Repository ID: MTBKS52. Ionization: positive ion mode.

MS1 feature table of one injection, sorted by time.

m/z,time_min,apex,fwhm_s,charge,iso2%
440.087,9.10,2.6e1,5,-,-
370.176,9.10,2.3e1,5,-,-
426.145,9.10,1.9e1,5,-,-
467.232,9.11,7.1e1,6,-,-
235.008,9.11,2.1e1,5,-,-
323.045,9.11,1.8e1,5,-,-
127.039,9.11,1.7e1,8,-,-
486.099,9.12,8.0e1,8,-,-
281.101,9.12,7.8e1,7,1,-
826.269,9.12,7.4e1,5,-,-
488.263,9.12,5.3e1,8,-,-
147.067,9.12,4.3e1,8,-,-
355.102,9.12,1.8e1,4,-,-
129.054,9.12,1.8e1,3,-,-
791.381,9.12,7.4e1,7,1,-
369.171,9.12,7.2e1,7,-,-
797.332,9.12,5.5e1,7,-,-
106.075,9.12,3.0e1,6,-,-
829.282,9.12,2.3e1,6,-,-
369.168,9.13,6.5e1,7,-,-
471.246,9.13,1.8e1,6,-,-
797.345,9.14,4.8e1,7,-,-
366.039,9.14,3.7e1,7,-,-
490.229,9.14,2.8e1,6,-,-
827.267,9.15,6.9e1,6,-,-
405.207,9.15,6.5e1,4,1,-
487.098,9.15,4.8e1,6,-,-
282.108,9.15,1.8e1,4,-,-
489.102,9.16,3.1e1,8,-,-
321.042,9.16,3.0e1,7,-,-
434.246,9.17,3.0e1,8,-,-
288.290,9.18,4.4e1,5,-,-
644.425,9.18,2.2e1,3,-,-
119.050,9.18,2.1e1,6,-,-
288.295,9.18,5.1e1,4,-,-
391.285,9.19,1.7e1,6,-,-
139.991,9.20,1.8e1,6,-,-
258.241,9.22,2.1e1,5,-,-
139.986,9.26,2.2e1,4,-,-
277.182,9.27,2.5e1,6,-,-
